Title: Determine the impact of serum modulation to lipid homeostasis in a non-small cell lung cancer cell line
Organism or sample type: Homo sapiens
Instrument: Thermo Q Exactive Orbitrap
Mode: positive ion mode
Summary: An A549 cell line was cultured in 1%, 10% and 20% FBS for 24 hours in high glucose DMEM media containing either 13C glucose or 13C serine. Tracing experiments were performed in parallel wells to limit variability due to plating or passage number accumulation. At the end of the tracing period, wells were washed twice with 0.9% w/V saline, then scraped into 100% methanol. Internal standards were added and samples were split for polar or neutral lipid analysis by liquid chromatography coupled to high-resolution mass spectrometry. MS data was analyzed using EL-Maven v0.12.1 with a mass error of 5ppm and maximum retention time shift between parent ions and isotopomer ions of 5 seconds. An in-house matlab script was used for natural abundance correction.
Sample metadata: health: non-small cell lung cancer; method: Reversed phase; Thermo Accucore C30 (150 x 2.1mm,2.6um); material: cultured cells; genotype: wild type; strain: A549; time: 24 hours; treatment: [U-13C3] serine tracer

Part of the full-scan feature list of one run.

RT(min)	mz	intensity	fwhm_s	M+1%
23.07	875.709	1.0e6	8	59
23.09	934.785	2.7e6	8	65
23.12	908.770	3.9e6	7	57
23.14	998.816	1.0e7	6	71
23.14	794.723	8.2e6	9	50
23.14	821.742	6.1e6	12	27
23.14	799.678	9.2e5	9	49
23.15	882.754	8.8e5	6	69
23.17	820.739	1.1e7	13	-
23.17	972.801	9.2e6	7	71
23.17	825.693	1.2e6	13	60
23.18	768.707	3.2e6	6	46
23.19	922.785	1.4e7	18	66
23.23	846.754	7.9e6	18	56
23.24	851.709	8.2e5	18	58
23.27	1024.832	2.1e6	9	78
23.37	1050.847	8.3e5	8	82
23.38	911.789	1.7e6	10	-
23.41	1000.831	5.0e6	6	65
23.41	953.755	3.7e6	7	59
23.41	972.800	3.2e6	6	71
23.41	910.785	2.8e6	10	-
23.41	884.769	1.4e6	12	65
23.42	948.800	5.1e7	7	69
23.42	969.729	1.1e6	6	64
23.43	974.815	9.0e6	10	63
23.44	860.769	1.9e6	17	57
23.45	927.739	6.6e6	7	61
23.46	922.785	9.1e7	7	66
23.46	700.626	1.1e6	6	43
23.47	834.753	3.6e6	11	54
23.47	808.738	2.0e6	9	57
23.47	943.713	1.8e6	7	70
23.49	896.769	3.3e7	6	66
23.49	813.769	3.0e7	6	55
23.49	901.724	2.4e6	7	57
23.49	540.503	9.9e5	6	39
23.50	818.724	2.6e6	7	51
23.50	782.722	1.1e6	7	50
23.50	812.763	9.6e5	6	-
23.53	872.770	7.6e6	19	56
23.54	1026.847	2.3e6	16	69
23.68	955.771	2.0e6	8	-
23.71	886.785	1.5e6	20	62
23.71	945.729	1.2e6	7	67
23.72	924.800	5.3e7	8	67
23.72	929.755	4.7e6	7	64
23.73	877.724	8.0e5	7	59
23.74	898.785	3.1e7	11	64
23.74	872.769	9.2e6	7	58
23.74	903.740	2.4e6	10	61
23.74	962.815	1.3e6	14	69
23.80	853.724	4.7e6	13	53
23.81	848.769	5.3e7	13	60
23.81	936.800	3.0e6	7	65
23.81	869.698	9.2e5	13	63
23.82	549.487	1.2e6	9	42
23.82	1052.862	9.4e5	9	82
23.83	822.754	4.1e7	9	56
23.83	976.831	1.3e7	9	67
23.83	827.709	3.5e6	9	57
23.83	577.518	8.7e5	11	47
23.84	913.804	1.4e6	14	-
23.84	981.786	8.2e5	10	72
23.85	910.784	1.3e6	7	68
23.87	912.800	2.4e6	13	-
23.87	956.774	1.4e6	8	33
23.87	801.693	1.1e6	7	54
23.88	950.816	3.4e7	8	67
23.88	874.784	2.8e7	18	61
23.88	796.738	1.4e7	6	52
23.90	880.743	1.2e6	18	30
23.93	879.740	2.2e6	18	-
23.94	1002.847	2.4e6	24	72
24.07	893.833	1.4e7	7	59
24.07	938.816	2.3e6	23	65
24.11	888.801	4.5e6	16	56
24.13	1028.863	1.3e6	17	74
24.15	846.756	2.7e6	7	55
24.16	841.801	3.1e7	6	56
24.16	862.785	1.2e7	9	57
24.16	867.741	1.0e6	10	57
24.17	950.816	3.2e7	7	66
24.17	955.771	2.2e6	7	56
24.17	840.795	9.9e5	7	-
24.18	919.848	9.7e6	6	59
24.20	926.815	3.5e7	8	60
24.20	836.770	7.9e6	7	55
24.20	931.771	2.2e6	8	63
24.21	964.831	1.2e6	24	66
24.22	924.801	2.5e7	6	65
24.23	929.755	1.7e6	7	60
24.24	900.801	1.9e7	8	63
24.24	810.754	2.5e6	7	59
24.24	905.756	1.5e6	8	60
24.25	867.817	2.5e7	6	60
24.25	872.772	2.3e6	6	55
24.44	914.816	3.4e6	8	61
24.45	907.771	3.6e6	8	63
24.45	957.787	1.5e6	13	67
24.46	902.816	4.9e7	9	61
24.46	952.832	2.2e7	13	67
24.46	1005.866	2.0e6	17	-
24.46	923.745	9.1e5	7	57
24.48	603.534	1.8e6	9	44
24.49	926.816	2.2e7	11	68
24.49	900.800	1.0e7	7	61
24.49	881.755	9.8e6	9	58
24.49	1004.863	3.0e6	17	-
24.49	897.729	2.0e6	8	60
24.50	876.801	1.5e8	8	61
24.50	816.422	2.0e6	841	-
24.50	966.847	8.9e5	18	66
24.50	622.306	8.3e5	982	-
24.51	1006.869	8.2e5	17	30
24.53	908.805	1.5e6	8	63
24.54	577.518	4.1e6	9	39
24.55	850.785	1.2e8	7	60
24.55	569.299	2.2e7	984	-
24.55	940.831	1.9e6	9	66
24.55	641.320	1.4e6	1117	-
24.55	1030.878	8.3e5	20	-
24.56	855.740	8.3e6	8	57
24.56	871.714	1.7e6	8	57
24.61	978.847	9.8e6	9	69
24.61	551.503	1.9e6	9	34
24.62	824.770	3.4e7	7	57
24.62	829.725	2.6e6	7	50
24.63	882.789	1.6e6	7	61
24.68	688.602	7.5e6	7	49
24.68	369.351	2.2e6	8	26
24.78	933.788	9.1e5	9	64
24.79	928.833	1.1e7	9	60
24.80	838.786	1.2e6	8	54
24.82	916.833	2.0e6	14	63
24.87	947.880	3.3e6	6	56
24.88	890.818	8.5e6	9	58
24.92	884.806	8.6e5	7	60
24.94	369.351	1.3e7	7	28
24.94	978.848	2.0e6	9	70
24.94	742.649	9.8e5	8	58
24.95	714.619	5.8e7	8	54
24.95	954.848	1.1e7	8	65
24.95	864.802	9.1e6	8	57
24.95	719.573	6.6e6	8	47
24.96	735.547	1.3e6	8	-
25.00	928.834	9.5e6	8	61
25.00	952.833	1.7e6	8	68
25.02	838.786	2.3e6	7	50
25.12	980.865	4.3e6	15	63
25.17	935.803	8.0e5	10	62
25.18	930.849	1.1e7	9	64
25.18	1006.880	2.1e6	13	71
25.19	942.848	1.2e6	10	58
25.23	664.603	2.0e6	10	48
25.26	904.833	5.4e7	9	63
25.26	925.761	1.0e6	9	64
25.27	909.787	5.0e6	8	58
25.27	928.832	2.0e6	8	64
25.33	568.296	8.1e7	1123	-
25.33	640.317	5.4e6	984	-
25.33	570.301	4.8e6	983	-
25.33	605.550	1.2e6	8	42
25.33	524.270	9.4e5	982	-
25.34	878.817	8.4e7	7	62
25.34	690.618	3.2e7	7	54
25.34	369.351	1.1e7	10	30
25.34	883.772	6.5e6	7	61
25.34	392.191	5.5e6	980	19
25.34	1363.201	1.5e6	6	105
25.34	899.745	1.3e6	7	62
25.34	577.518	8.6e5	7	33
25.35	695.573	2.5e6	7	50
25.39	579.534	9.6e5	9	34
25.41	852.801	2.6e7	7	59
25.42	857.757	2.1e6	8	56
25.43	716.634	2.5e7	8	55
25.44	721.589	2.5e6	8	52
25.58	956.864	2.2e6	26	64
25.59	742.650	1.4e7	7	56
25.59	747.605	1.7e6	7	51
25.59	1032.895	1.3e6	9	71
25.65	1006.880	1.0e6	14	73
25.66	918.849	1.7e6	11	-
25.69	919.852	1.1e6	11	31
25.73	862.823	1.6e6	6	47
25.74	892.834	3.8e6	8	56
25.75	982.879	1.3e6	31	67
25.81	647.647	2.5e6	7	44
25.82	836.807	2.4e6	8	51
25.83	866.818	1.0e6	7	62
25.85	640.603	8.2e6	8	47
25.85	1263.172	1.8e6	6	97
25.85	645.558	1.0e6	8	48
25.89	1034.910	1.0e6	12	74
25.92	1289.187	1.3e6	6	101
25.93	369.351	8.3e6	23	30
25.93	810.791	9.8e5	7	54
25.95	666.618	1.5e7	8	50
25.95	1008.894	1.1e6	27	70
25.95	1315.202	9.7e5	6	85
25.96	671.573	1.6e6	7	47
25.97	699.678	5.9e6	7	48
25.98	958.880	2.9e6	16	60
25.99	376.395	1.8e6	11	27
26.01	692.634	8.0e6	15	50
26.06	932.865	9.1e6	11	63
26.06	725.693	3.3e6	7	48
26.11	718.650	1.3e7	8	54
26.12	723.604	1.4e6	8	49
26.12	984.895	9.9e5	24	-
26.16	906.849	1.7e7	8	63
26.17	911.804	1.4e6	8	61
26.26	880.834	9.3e6	7	59
26.34	654.618	2.6e6	7	43
26.35	744.666	5.7e6	12	53
26.39	1060.926	1.4e6	7	72
26.44	770.681	7.4e6	7	57
26.62	1034.911	1.1e6	10	73
26.69	864.837	9.0e5	8	60
26.69	1062.942	8.3e5	9	75
26.76	986.911	3.3e6	12	66
26.76	675.677	3.2e6	7	45
26.76	376.395	1.7e6	8	28
26.79	1326.276	1.8e6	6	100
26.82	668.634	4.1e7	8	50
26.82	369.351	2.0e7	9	31
26.82	673.588	3.2e6	10	-
26.83	1319.234	1.6e7	6	98
26.83	960.895	6.2e6	10	67
26.83	1324.188	1.8e6	8	93
26.85	674.591	1.4e6	10	-
26.88	694.649	2.7e6	9	47
26.93	1036.925	8.0e5	27	82
26.95	720.665	2.5e6	8	50
26.99	934.880	3.2e6	15	60
27.02	1293.217	8.9e5	8	100
27.05	1267.204	4.8e6	6	94
27.05	746.681	1.7e6	8	56
27.06	642.618	8.0e6	8	46
27.06	647.573	1.1e6	8	45
27.07	1272.157	8.1e5	7	97
27.11	908.865	1.9e6	9	53
27.13	772.697	3.3e6	7	54
27.49	1062.942	9.5e5	7	75
27.59	1014.943	2.2e6	9	74
27.65	988.927	5.5e6	8	65
27.81	696.665	3.3e6	8	46
27.81	369.351	1.7e6	10	28
27.90	748.696	1.1e6	8	54
27.93	962.912	3.8e6	10	60
28.03	936.895	1.1e6	9	66
28.11	670.649	2.3e6	8	46
28.12	369.351	1.7e6	9	31
28.71	1016.958	1.7e6	8	69
28.81	990.943	3.4e6	8	63
28.81	724.696	1.1e6	8	48
28.86	776.727	7.9e5	8	50
28.93	964.926	1.2e6	8	67
29.26	223.063	1.0e6	865	-
29.64	1018.973	7.8e5	9	75
29.82	338.341	3.1e6	870	-
29.82	752.728	2.4e6	8	51
29.82	341.108	1.1e6	902	-
30.11	371.101	1.1e6	965	-
30.18	514.286	2.4e6	982	-
30.22	320.170	1.2e7	981	-
30.25	321.173	2.0e6	965	-
30.90	780.759	1.4e6	9	56
34.32	239.106	1.0e7	67	-
34.32	283.070	2.3e6	70	-
34.39	240.109	8.3e5	64	-
34.45	261.088	2.5e6	66	-
34.48	365.105	8.1e5	54	-
34.50	255.100	1.4e6	60	-
34.73	573.251	6.3e6	54	-
34.73	397.146	1.4e6	67	-
34.74	325.125	4.2e6	66	16
34.78	589.225	1.8e6	46	23
34.79	574.254	1.5e6	46	18
